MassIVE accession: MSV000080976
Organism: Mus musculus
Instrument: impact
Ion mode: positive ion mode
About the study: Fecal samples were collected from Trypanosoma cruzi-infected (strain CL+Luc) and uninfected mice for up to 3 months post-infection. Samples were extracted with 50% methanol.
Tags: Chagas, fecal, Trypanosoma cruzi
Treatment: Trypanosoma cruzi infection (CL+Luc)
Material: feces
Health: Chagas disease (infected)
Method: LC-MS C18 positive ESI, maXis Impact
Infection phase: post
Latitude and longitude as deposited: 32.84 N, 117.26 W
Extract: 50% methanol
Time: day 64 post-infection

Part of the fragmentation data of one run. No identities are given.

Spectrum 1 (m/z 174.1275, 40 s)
m/z | intensité
174.1272 | 100
146.0639 | 4
132.0860 | 3
132.0493 | 4
130.0684 | 6
128.0778 | 3
125.0764 | 6
111.0587 | 5
109.0268 | 3
88.0930 | 6
88.0531 | 6
87.0492 | 72
86.0651 | 16
83.0658 | 10
71.0664 | 43
70.0713 | 4
69.0395 | 6

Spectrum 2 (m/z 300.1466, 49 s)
m/z | intensité
282.1397 | 8
252.0185 | 6
219.9927 | 6
188.0727 | 7
167.0725 | 10
166.0753 | 84
162.0572 | 8
161.0787 | 4
153.0439 | 5
152.0616 | 20
150.0955 | 35
149.0500 | 13
137.0425 | 5
136.0671 | 12
134.0602 | 5
122.0717 | 20
121.0690 | 100
110.0723 | 9
103.0595 | 11

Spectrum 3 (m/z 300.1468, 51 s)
m/z | intensité
282.1360 | 10
256.0180 | 6
238.0056 | 10
210.0137 | 4
188.0732 | 15
167.0799 | 8
167.0588 | 8
166.0755 | 100
162.0602 | 8
152.0607 | 20
151.0926 | 7
150.0937 | 21
149.0461 | 6
146.0651 | 6
137.0697 | 5
136.0668 | 13
122.0729 | 14
121.0694 | 64
120.0864 | 5
86.1022 | 7

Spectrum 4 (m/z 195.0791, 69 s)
m/z | intensité
174.9882 | 4
149.1117 | 7
135.0497 | 14
121.0330 | 39
120.0482 | 100
107.0546 | 15
92.0551 | 31

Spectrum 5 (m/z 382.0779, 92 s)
m/z | intensité
343.9740 | 5
336.9871 | 5
303.0093 | 7
282.0312 | 11
264.0218 | 10
257.0355 | 27
253.0759 | 5
252.0759 | 26
244.0527 | 6
239.0256 | 41
236.0251 | 5
221.0135 | 17
207.0468 | 9
206.0468 | 100
192.0496 | 7
188.0349 | 7
178.0545 | 44
162.0819 | 12
136.0788 | 9
132.0470 | 7

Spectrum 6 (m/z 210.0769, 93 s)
m/z | intensité
184.9724 | 8
176.9869 | 8
174.9894 | 38
163.0594 | 6
162.0588 | 100
158.9995 | 7
156.9782 | 11
148.0424 | 21
146.0637 | 10
145.0508 | 6
144.0485 | 62
138.9695 | 10
134.0644 | 8
133.9805 | 7
128.0572 | 5
116.0558 | 7
104.9643 | 6
84.9650 | 6

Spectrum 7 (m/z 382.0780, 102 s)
m/z | intensité
282.0313 | 5
262.0598 | 3
257.0385 | 4
252.0745 | 19
244.0567 | 3
239.0260 | 4
234.0685 | 7
226.0455 | 4
218.0747 | 3
207.0506 | 10
206.0477 | 100
192.0695 | 3
188.0359 | 7
179.0563 | 8
178.0529 | 44
162.0800 | 5
160.0437 | 7
136.0787 | 5
136.0657 | 4
132.0473 | 4

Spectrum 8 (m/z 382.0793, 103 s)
m/z | intensité
282.0316 | 3
280.0560 | 4
261.0615 | 2
257.0366 | 4
252.0739 | 12
239.0225 | 8
234.0686 | 6
232.0499 | 3
221.0171 | 5
208.0897 | 4
208.0564 | 3
207.0480 | 12
206.0478 | 100
190.0795 | 4
188.0381 | 10
182.0877 | 2
179.0559 | 7
178.0541 | 54
178.0190 | 3
173.0901 | 3
172.0706 | 4
160.0412 | 6
155.0859 | 3
136.0660 | 3
132.0479 | 4
129.1053 | 3
120.0861 | 3

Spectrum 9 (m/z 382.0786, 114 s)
m/z | intensité
331.2165 | 1
282.0300 | 2
252.0766 | 5
238.0380 | 1
234.0657 | 2
208.0870 | 1
207.0513 | 15
206.0478 | 100
192.0558 | 2
188.0375 | 5
180.0585 | 1
179.0567 | 5
178.0533 | 53
178.0233 | 1
172.0679 | 1
162.0834 | 1
161.0479 | 2
160.0432 | 10
141.0219 | 1
132.0480 | 4
113.0275 | 3
70.0713 | 1

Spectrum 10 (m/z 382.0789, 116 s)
m/z | intensité
331.2216 | 1
264.0207 | 1
252.0749 | 4
246.0114 | 1
234.0667 | 1
208.0846 | 1
208.0547 | 1
207.0505 | 9
206.0481 | 100
190.0780 | 2
188.0650 | 1
188.0386 | 4
179.0591 | 5
178.0539 | 45
161.0480 | 1
160.0440 | 10
159.0332 | 1
154.0567 | 2
141.0236 | 1
136.0806 | 1
132.0480 | 3
113.0262 | 2

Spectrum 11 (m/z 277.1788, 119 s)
m/z | intensité
252.9652 | 27
236.9513 | 9
235.9564 | 10
234.9543 | 100
218.9464 | 5
217.9418 | 7
216.9435 | 22
213.9241 | 6
198.9351 | 11
180.9245 | 5
169.9344 | 11
136.0808 | 40
132.0696 | 9
123.0828 | 10
120.0852 | 22
119.0938 | 7
119.0538 | 6
118.0907 | 30
116.0755 | 6
100.0808 | 41
91.0586 | 11
82.0660 | 5
70.0715 | 13

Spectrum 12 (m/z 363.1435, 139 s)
m/z | intensité
361.1451 | 6
320.0350 | 6
305.0962 | 18
304.0951 | 100
285.1019 | 11
282.0331 | 5
279.1211 | 7
278.1149 | 50
261.1095 | 6
260.1070 | 40
243.0800 | 5
236.0212 | 5
233.0967 | 5
232.1126 | 8
230.0903 | 5
206.0463 | 5
176.0716 | 10
164.0382 | 5
113.0739 | 5
110.0756 | 7
86.0393 | 14

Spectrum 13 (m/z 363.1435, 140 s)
m/z | intensité
346.1131 | 6
305.0979 | 13
304.0951 | 100
304.0443 | 4
285.0982 | 5
279.1411 | 6
278.1169 | 39
270.0323 | 5
260.1060 | 34
233.0928 | 7
231.0812 | 6
205.0994 | 5
178.0537 | 10
150.0602 | 8
141.0703 | 7
113.0811 | 4
86.0398 | 26
70.0713 | 5

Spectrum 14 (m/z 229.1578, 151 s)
m/z | intensité
229.1600 | 4
150.0679 | 8
149.0637 | 51
132.1071 | 5
131.0527 | 4
130.0870 | 4
125.0743 | 5
123.0488 | 5
121.0684 | 6
117.0776 | 4
116.0750 | 100
110.0759 | 4
109.0709 | 4
107.0549 | 9
105.0501 | 7
103.0577 | 7
86.1018 | 62
81.0758 | 6
72.0869 | 19
70.0712 | 32

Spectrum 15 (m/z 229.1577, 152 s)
m/z | intensité
229.1592 | 3
210.0817 | 5
182.0674 | 3
169.0243 | 3
163.0778 | 5
161.0618 | 2
150.0661 | 5
149.0641 | 100
148.0506 | 4
147.1181 | 3
146.0649 | 4
140.0764 | 3
131.0553 | 6
130.0899 | 3
123.0483 | 4
121.0712 | 4
117.0778 | 5
116.0752 | 92
109.0715 | 4
107.0552 | 3
103.0586 | 12
95.0532 | 2
86.1018 | 42
84.0865 | 6
79.0610 | 3
72.0860 | 28
70.0706 | 25

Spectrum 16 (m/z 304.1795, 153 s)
m/z | intensité
304.1766 | 48
286.1098 | 9
266.1847 | 10
264.2087 | 40
258.1120 | 13
241.0414 | 77
227.0955 | 22
223.0308 | 100
221.1667 | 19
210.0463 | 13
207.0345 | 9
206.0434 | 9
205.0190 | 59
187.0092 | 27
144.1055 | 25
143.0750 | 29
137.1109 | 54
130.0910 | 12
126.0953 | 9
125.0645 | 96
115.0795 | 25
110.0750 | 18
102.0959 | 14
100.0805 | 22
97.0719 | 14
85.0339 | 56
84.0870 | 11
84.0479 | 13

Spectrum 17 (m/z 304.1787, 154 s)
m/z | intensité
304.1793 | 39
266.1884 | 39
264.2093 | 59
262.1916 | 9
245.1047 | 8
241.0398 | 58
227.0921 | 29
224.0331 | 7
223.0312 | 68
222.1993 | 7
221.1682 | 37
220.1858 | 13
209.0795 | 7
206.0246 | 7
205.0201 | 49
187.0078 | 16
175.1249 | 8
144.1055 | 23
143.0736 | 32
137.1117 | 100
126.0673 | 11
125.0640 | 95
115.0788 | 24
110.0775 | 8
97.0693 | 11
86.1025 | 11
85.0337 | 64
84.0868 | 12

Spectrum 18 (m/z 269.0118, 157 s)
m/z | intensité
267.1723 | 5
251.1512 | 4
250.1467 | 12
223.0341 | 3
189.0516 | 4
180.0614 | 4
179.0714 | 5
175.1222 | 5
171.0428 | 6
164.1110 | 5
162.0584 | 6
140.0748 | 3
138.0682 | 6
137.0638 | 100
136.0810 | 5
136.0413 | 3
129.1089 | 5
122.0405 | 4
121.0904 | 3
120.0862 | 11
110.0758 | 5
104.0562 | 3
103.0623 | 4
103.0429 | 3
91.0561 | 3
86.1013 | 4
84.0867 | 5
72.0874 | 9

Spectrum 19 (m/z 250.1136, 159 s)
m/z | intensité
248.1175 | 20
238.0406 | 15
236.0268 | 11
230.1061 | 18
228.0574 | 6
226.0436 | 6
220.0307 | 18
218.0156 | 7
217.0988 | 14
215.0826 | 12
210.0473 | 12
208.0663 | 6
202.0760 | 13
202.0204 | 12
200.0052 | 6
192.0358 | 10
174.0260 | 10
164.0744 | 11
163.0620 | 19
162.0590 | 100
146.0642 | 8
145.0529 | 6
144.0490 | 12
137.0648 | 21
134.0652 | 11
121.0702 | 5
116.0554 | 6
109.0698 | 16

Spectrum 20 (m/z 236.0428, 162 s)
m/z | intensité
228.0558 | 6
220.0323 | 8
218.0150 | 4
210.0460 | 9
208.0644 | 9
208.0255 | 2
202.0204 | 5
192.0373 | 5
190.0524 | 11
190.0199 | 3
188.0774 | 3
184.0116 | 3
178.0535 | 4
175.0319 | 3
174.0248 | 4
164.0749 | 2
163.0891 | 3
163.0623 | 6
162.0591 | 100
161.0509 | 11
146.0627 | 3
145.0562 | 3
144.0482 | 14
135.0920 | 4
134.0648 | 10
133.0574 | 4
116.0545 | 8
106.0714 | 2

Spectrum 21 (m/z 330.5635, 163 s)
m/z | intensité
300.0414 | 6
283.0356 | 4
282.1819 | 1
282.0314 | 36
265.0241 | 2
264.0209 | 19
256.0518 | 13
254.0365 | 7
246.0100 | 7
239.0458 | 2
238.0416 | 13
236.0256 | 3
228.0571 | 6
220.0311 | 10
218.0150 | 2
210.0472 | 7
208.0641 | 7
203.0262 | 1
202.0209 | 8
200.0056 | 1
192.0371 | 5
190.0542 | 3
174.0269 | 3
163.0623 | 10
162.0590 | 100
148.0430 | 2
144.0486 | 6
134.0644 | 4

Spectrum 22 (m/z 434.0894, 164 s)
m/z | intensité
300.0428 | 4
283.0341 | 4
282.0313 | 28
265.0231 | 1
264.0209 | 12
256.0524 | 3
246.0102 | 5
238.0426 | 2
236.0409 | 1
231.0485 | 6
230.0457 | 100
220.0308 | 2
209.0672 | 3
208.0636 | 21
202.0202 | 1
191.0568 | 1
190.0534 | 12
163.0622 | 7
162.0588 | 61

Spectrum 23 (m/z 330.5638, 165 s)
m/z | intensité
300.0414 | 5
283.0346 | 4
282.0311 | 33
265.0238 | 2
264.0213 | 18
256.0522 | 14
254.0365 | 5
246.0108 | 7
239.0465 | 1
238.0419 | 13
236.0274 | 4
228.0572 | 6
220.0322 | 8
218.0172 | 2
210.0470 | 7
208.0643 | 5
202.0214 | 9
200.0048 | 1
192.0371 | 5
190.0532 | 4
184.0103 | 1
174.0267 | 3
163.0623 | 9
162.0593 | 100
148.0441 | 3
144.0488 | 5
134.0643 | 5
116.0541 | 1

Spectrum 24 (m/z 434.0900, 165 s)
m/z | intensité
300.0425 | 4
283.0339 | 3
282.0314 | 29
265.0238 | 2
264.0216 | 12
256.0514 | 2
246.0113 | 5
238.0426 | 2
236.0399 | 1
231.0482 | 6
230.0458 | 100
220.0322 | 1
209.0676 | 3
208.0643 | 22
202.0219 | 1
191.0560 | 1
190.0535 | 12
163.0620 | 7
162.0592 | 62

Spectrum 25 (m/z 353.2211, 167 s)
m/z | intensité
353.2225 | 30
337.1971 | 15
336.1942 | 100
308.1989 | 6
294.1830 | 28
290.1888 | 16
283.0334 | 5
282.0314 | 12
264.0237 | 7
249.1609 | 15
248.1785 | 45
247.1119 | 4
238.0401 | 5
231.1511 | 12
178.1353 | 4
172.0994 | 7
166.1103 | 8
166.0924 | 4
165.1062 | 75
162.0840 | 5
162.0599 | 32
153.1060 | 6
151.0446 | 4
130.0889 | 10
122.0757 | 13
110.0759 | 6
95.0634 | 4
84.0859 | 20

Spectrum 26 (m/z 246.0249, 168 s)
m/z | intensité
238.0422 | 16
236.0296 | 10
230.0859 | 6
228.0576 | 11
220.0312 | 22
210.0471 | 18
208.0305 | 3
206.0151 | 3
202.0218 | 12
192.0369 | 11
190.0540 | 3
190.0209 | 4
174.0597 | 5
174.0258 | 6
172.0109 | 3
165.0785 | 3
164.0750 | 9
163.0628 | 15
162.0587 | 100
146.0649 | 4
144.0484 | 13
138.0593 | 3
135.0720 | 3
134.0647 | 7
123.1215 | 8
116.0542 | 8
86.1015 | 12
84.0866 | 6

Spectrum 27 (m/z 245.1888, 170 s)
m/z | intensité
238.0423 | 21
230.0827 | 26
228.0578 | 14
220.0336 | 11
210.0490 | 11
209.0996 | 10
202.0203 | 15
178.0415 | 12
174.0579 | 22
174.0271 | 11
164.0745 | 53
163.0633 | 11
162.0588 | 65
160.0333 | 20
155.1231 | 8
146.0628 | 13
144.0481 | 14
142.0223 | 30
136.0813 | 9
135.0710 | 12
134.0649 | 13
124.0107 | 10
123.1203 | 18
122.0644 | 11
121.0704 | 8
91.0601 | 11
86.1014 | 100
84.0874 | 17

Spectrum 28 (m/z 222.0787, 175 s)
m/z | intensité
210.0468 | 1
148.0512 | 6
147.0481 | 100
134.0318 | 2
132.0478 | 1
130.0699 | 2
120.0860 | 1
120.0579 | 3
119.0536 | 59
92.0619 | 2
91.0593 | 21
88.0261 | 2

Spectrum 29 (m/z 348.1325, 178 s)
m/z | intensité
348.1336 | 81
331.1222 | 11
330.1220 | 100
329.1135 | 7
249.1405 | 6
248.1397 | 11
244.1111 | 30
216.1113 | 5
187.1133 | 6
176.0725 | 10
162.0601 | 10
158.0498 | 8
155.0852 | 8
150.0620 | 10
147.0476 | 8
143.1223 | 5
142.0916 | 7
134.0663 | 5
132.1090 | 7
132.0487 | 41
130.0917 | 6
130.0548 | 5
129.1066 | 13
120.0840 | 7
110.0749 | 8
105.0631 | 12
86.1023 | 8
84.0847 | 7

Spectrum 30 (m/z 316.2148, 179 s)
m/z | intensité
316.2143 | 13
282.0323 | 4
277.1304 | 19
270.0784 | 4
259.1228 | 5
231.0818 | 6
173.1328 | 3
170.0639 | 4
162.0611 | 3
159.1181 | 19
147.1178 | 4
132.0502 | 4
129.1085 | 3
128.1116 | 11
123.1216 | 29
120.0844 | 4
116.0756 | 6
115.0434 | 12
114.0952 | 7
112.0908 | 4
110.0765 | 8
103.1008 | 6
102.0959 | 100
86.1020 | 13
84.0873 | 13
81.0759 | 11
72.0870 | 5
70.0703 | 4

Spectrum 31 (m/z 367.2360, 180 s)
m/z | intensité
367.2356 | 39
351.2122 | 16
350.2098 | 93
349.2306 | 5
349.1325 | 12
348.1320 | 89
331.1239 | 19
330.1221 | 100
308.1994 | 8
304.2057 | 17
263.1824 | 8
262.1939 | 28
244.1104 | 26
223.0296 | 6
216.1176 | 7
180.1235 | 15
179.1215 | 100
172.1018 | 6
153.1058 | 5
146.0648 | 5
137.0748 | 12
132.0485 | 23
130.0900 | 16
126.0956 | 7
121.0695 | 7
110.0764 | 6
86.1007 | 6
84.0867 | 12

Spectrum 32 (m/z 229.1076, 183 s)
m/z | intensité
229.1059 | 46
222.0472 | 7
220.0308 | 35
214.0894 | 25
202.0213 | 29
188.0731 | 9
184.0984 | 11
184.0100 | 12
183.0951 | 100
174.0606 | 9
168.0837 | 10
167.0755 | 6
162.0562 | 5
159.0989 | 6
158.0990 | 12
158.0670 | 5
157.0888 | 15
156.0853 | 7
146.0639 | 72
144.0855 | 6
143.0762 | 10
130.0696 | 7
128.0535 | 17
120.0844 | 7
118.0696 | 8
110.0733 | 5
105.0744 | 9
84.0838 | 5

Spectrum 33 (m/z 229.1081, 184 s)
m/z | intensité
229.1092 | 46
222.0507 | 12
221.0354 | 7
220.0326 | 62
214.0897 | 12
204.0370 | 9
202.0218 | 29
194.0532 | 6
192.0372 | 4
186.0271 | 6
184.0107 | 18
183.0954 | 31
174.0611 | 5
174.0281 | 3
168.0807 | 3
164.0755 | 5
157.0881 | 10
156.0854 | 4
147.0684 | 7
146.0636 | 100
144.0513 | 4
133.1031 | 4
129.0558 | 4
128.0535 | 24
120.0870 | 5
118.0708 | 5
109.1069 | 5
105.0755 | 4

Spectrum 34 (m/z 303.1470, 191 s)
m/z | intensité
303.1436 | 45
301.2144 | 8
301.1001 | 5
283.1087 | 5
266.0355 | 7
257.1089 | 5
248.0258 | 7
238.0420 | 6
231.1234 | 42
214.1005 | 8
196.1727 | 33
186.1052 | 14
184.0890 | 5
172.0861 | 5
170.0631 | 16
160.0975 | 17
159.0958 | 100
146.0623 | 5
144.0838 | 10
142.0680 | 8
132.0841 | 25
130.0906 | 9
130.0658 | 13
130.0574 | 13
116.0738 | 5
114.0599 | 7
84.0852 | 10
70.0716 | 6

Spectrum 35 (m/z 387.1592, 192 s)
m/z | intensité
387.1617 | 100
385.2214 | 13
285.0995 | 10
267.0980 | 8
266.0365 | 13
225.1108 | 12
214.0501 | 25
206.0849 | 36
197.1199 | 12
188.0722 | 19
179.1064 | 10
177.1097 | 17
177.0578 | 9
170.0628 | 10
164.0731 | 10
163.0653 | 9
162.0606 | 24
160.0780 | 18
159.0954 | 10
146.0638 | 13
136.0806 | 8
133.0898 | 20
130.0678 | 13
120.0857 | 46
110.0751 | 15
89.0632 | 23
86.1027 | 13
84.0859 | 15

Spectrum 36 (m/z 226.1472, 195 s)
m/z | intensité
220.0312 | 15
214.0437 | 6
202.0214 | 8
201.0541 | 3
196.0308 | 15
184.9726 | 4
178.0219 | 13
174.9896 | 3
165.0776 | 13
164.0745 | 100
160.0093 | 7
146.0650 | 5
136.0807 | 7
130.0699 | 3
123.1207 | 11
122.0642 | 19
118.0701 | 5
110.1078 | 4
109.1058 | 68
109.0697 | 4
108.0479 | 3
107.0881 | 4
105.0741 | 4
95.0909 | 4
94.0709 | 3
81.0756 | 15
79.0591 | 5
67.0600 | 4

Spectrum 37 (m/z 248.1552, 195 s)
m/z | intensité
229.2056 | 5
226.0975 | 11
225.0940 | 100
211.0769 | 6
210.0708 | 15
207.0843 | 7
197.1300 | 3
197.0989 | 6
182.0758 | 6
181.0683 | 4
179.0880 | 6
163.0424 | 4
156.1244 | 5
155.1219 | 58
154.0811 | 3
131.0542 | 14
130.0691 | 39
129.1420 | 4
120.0614 | 11
119.0542 | 6
113.0753 | 13
112.1162 | 24
107.0533 | 19
105.0739 | 4
104.0670 | 7
103.0591 | 5
91.0592 | 9
84.0864 | 15

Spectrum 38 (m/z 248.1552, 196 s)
m/z | intensité
229.2044 | 4
226.0963 | 13
225.0938 | 100
212.1780 | 4
211.0763 | 5
210.0696 | 16
207.0837 | 7
197.0989 | 4
182.0767 | 7
181.0675 | 5
179.0888 | 6
178.0803 | 4
163.0428 | 4
156.1257 | 4
155.1219 | 63
131.0540 | 11
130.0695 | 29
129.1426 | 5
120.0613 | 9
119.0537 | 6
113.0749 | 11
112.1165 | 25
110.1005 | 4
107.0539 | 19
104.0653 | 4
103.0586 | 7
91.0595 | 10
84.0861 | 12

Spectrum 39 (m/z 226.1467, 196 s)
m/z | intensité
224.2038 | 9
223.0310 | 6
220.0313 | 8
214.0396 | 10
202.0210 | 9
196.0320 | 19
180.1045 | 7
178.0209 | 14
174.9872 | 7
165.0788 | 19
164.0745 | 100
162.0938 | 9
160.0104 | 13
150.0957 | 22
149.0988 | 7
146.0637 | 7
136.0805 | 12
131.0901 | 5
123.1211 | 10
122.0647 | 29
121.0681 | 7
120.0852 | 15
109.1051 | 49
108.0487 | 17
101.0648 | 6
94.0707 | 6
81.0749 | 17
80.0536 | 6

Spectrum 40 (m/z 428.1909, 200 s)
m/z | intensité
428.1938 | 22
366.2231 | 6
266.1340 | 4
255.0760 | 6
254.1437 | 10
253.1443 | 100
252.1307 | 5
251.1292 | 4
250.1439 | 8
249.1317 | 12
248.1286 | 66
248.0847 | 9
237.1297 | 4
230.0753 | 7
222.1054 | 5
215.1408 | 6
204.0942 | 7
203.0553 | 11
197.1030 | 5
196.0981 | 59
186.0859 | 4
177.0586 | 7
149.0655 | 3
136.0798 | 5
129.1056 | 4
120.0852 | 8
86.1017 | 6
70.0718 | 5

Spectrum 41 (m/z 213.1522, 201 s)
m/z | intensité
204.0939 | 3
195.0938 | 2
186.0846 | 2
177.1326 | 4
168.0727 | 2
159.1211 | 3
149.1379 | 6
139.0797 | 3
136.1245 | 8
135.1213 | 100
135.0844 | 2
133.1053 | 12
131.0893 | 3
121.0703 | 2
119.0636 | 2
107.0904 | 17
107.0532 | 2
105.0742 | 6
105.0486 | 4
97.0699 | 5
95.0903 | 3
95.0531 | 3
93.0752 | 28
91.0591 | 8
83.0551 | 7
81.0758 | 2
79.0604 | 14
77.0466 | 3

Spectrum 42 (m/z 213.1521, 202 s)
m/z | intensité
204.0939 | 2
186.0850 | 3
177.1313 | 2
151.1170 | 5
149.1360 | 5
139.0790 | 3
136.1245 | 7
135.1213 | 100
135.0853 | 2
133.1051 | 16
131.0915 | 4
125.0644 | 2
117.0736 | 2
109.0690 | 3
107.0897 | 23
107.0553 | 2
105.0756 | 7
105.0495 | 6
97.0699 | 7
95.0904 | 4
95.0549 | 4
94.0795 | 2
93.0754 | 33
91.0598 | 9
83.0546 | 6
81.0758 | 7
79.0603 | 18
77.0447 | 3

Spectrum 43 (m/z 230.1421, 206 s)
m/z | intensité
196.1714 | 4
192.0212 | 8
174.0141 | 4
166.1255 | 5
156.0688 | 6
151.1139 | 4
137.1015 | 7
133.1062 | 11
131.0912 | 5
131.0556 | 4
130.0695 | 25
121.1039 | 5
119.0897 | 7
113.9923 | 5
110.1065 | 8
110.0644 | 6
109.1062 | 100
109.0695 | 5
107.0911 | 13
105.0736 | 7
99.0856 | 57
95.0551 | 4
93.0749 | 8
91.0594 | 5
82.0759 | 6
81.0755 | 78
79.0595 | 8
67.0599 | 15

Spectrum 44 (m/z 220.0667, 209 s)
m/z | intensité
210.0509 | 3
206.1214 | 6
174.0632 | 12
165.0278 | 3
162.0590 | 100
148.0457 | 3
146.0671 | 5
145.9936 | 4
144.0485 | 18
134.0650 | 11
132.0518 | 3
124.0799 | 4
116.0540 | 9
110.0660 | 3
107.0532 | 14
102.0048 | 3
101.0464 | 18
100.0804 | 8
100.0614 | 2
83.0796 | 10
82.0696 | 4
71.9971 | 8

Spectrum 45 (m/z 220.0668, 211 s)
m/z | intensité
174.0619 | 5
163.0616 | 4
162.0590 | 100
146.0697 | 10
144.0490 | 18
141.0298 | 5
134.0652 | 8
123.0845 | 6
116.0543 | 9
107.0533 | 34
101.0471 | 17
100.0817 | 16
95.0899 | 7
92.0535 | 4
84.0855 | 5
83.0784 | 8
81.0731 | 5
71.9942 | 4
67.0609 | 6

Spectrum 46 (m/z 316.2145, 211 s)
m/z | intensité
316.2155 | 47
287.0470 | 8
257.1389 | 8
255.1687 | 5
246.1452 | 13
245.1380 | 100
225.0638 | 6
200.0848 | 6
194.1062 | 7
181.0928 | 6
175.1160 | 9
159.0955 | 8
146.0633 | 6
145.1105 | 6
144.1052 | 15
140.0742 | 8
121.1055 | 7
121.0863 | 8
120.0834 | 22
119.0901 | 6
110.0744 | 10
105.0747 | 5
99.0854 | 82
86.1008 | 12
84.0860 | 12
82.0766 | 7
81.0755 | 78
79.0607 | 6

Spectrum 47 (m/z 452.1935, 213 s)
m/z | intensité
452.1938 | 93
300.1878 | 11
299.1848 | 58
273.1703 | 18
270.1725 | 7
267.1725 | 7
260.0602 | 20
252.1623 | 11
240.1823 | 15
239.1786 | 100
215.1283 | 8
211.1823 | 6
188.0377 | 13
180.1059 | 4
177.1306 | 10
174.0220 | 4
159.1186 | 5
157.9921 | 11
153.1299 | 3
149.1370 | 11
148.0079 | 6
144.1067 | 7
135.1214 | 8
133.1049 | 5
126.0955 | 25
120.0863 | 6
110.0766 | 4
86.1008 | 8

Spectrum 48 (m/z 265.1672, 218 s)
m/z | intensité
197.1329 | 9
191.0718 | 6
189.0953 | 7
181.1042 | 5
163.0822 | 10
162.0966 | 16
161.1110 | 17
155.0741 | 6
149.1017 | 6
148.0532 | 6
145.1048 | 8
144.0836 | 5
143.0883 | 5
135.0861 | 7
134.1004 | 100
133.1045 | 9
131.0745 | 25
130.0683 | 41
125.0996 | 5
120.0864 | 18
119.0886 | 9
111.0495 | 7
107.0909 | 5
107.0540 | 10
105.0748 | 11
91.0595 | 7
84.0853 | 6

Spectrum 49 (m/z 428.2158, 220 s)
m/z | intensité
426.2576 | 10
426.2206 | 11
426.1569 | 10
425.2152 | 9
303.1051 | 12
274.1273 | 13
273.1269 | 45
255.1152 | 13
245.1312 | 43
232.0808 | 23
218.1395 | 11
217.1375 | 47
217.0988 | 10
209.0964 | 9
208.1114 | 13
173.1323 | 14
171.0264 | 9
159.1153 | 9
136.0805 | 17
124.0806 | 10
121.0717 | 11
120.0849 | 29
110.0757 | 100
101.0758 | 12
86.1019 | 48
84.0505 | 14
83.0640 | 13
70.0719 | 9

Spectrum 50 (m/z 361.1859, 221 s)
m/z | intensité
361.1866 | 72
290.1677 | 8
289.1645 | 100
245.1241 | 5
221.1654 | 6
209.1603 | 4
199.1844 | 8
183.0347 | 6
181.0927 | 4
180.1046 | 8
172.0783 | 4
166.0916 | 4
165.0227 | 19
162.0579 | 6
161.1042 | 6
151.1256 | 5
149.1000 | 8
147.1210 | 6
144.0873 | 5
133.0697 | 6
131.0533 | 5
123.0130 | 4
121.0688 | 5
120.0880 | 6
119.0910 | 5
110.0742 | 5
86.1013 | 17
70.0723 | 6

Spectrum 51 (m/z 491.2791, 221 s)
m/z | intensité
474.2274 | 7
469.2201 | 7
423.1733 | 6
333.1144 | 8
331.1273 | 6
321.1307 | 6
315.1006 | 7
273.1274 | 12
263.1414 | 18
229.1593 | 7
227.1418 | 17
201.1279 | 8
200.1479 | 7
199.1473 | 60
199.1181 | 6
183.1164 | 8
180.1037 | 7
171.1527 | 16
170.0671 | 7
166.0880 | 7
145.0649 | 100
136.0802 | 10
120.0852 | 29
116.0754 | 26
110.0740 | 11
99.0601 | 7
98.1024 | 21
84.0859 | 6
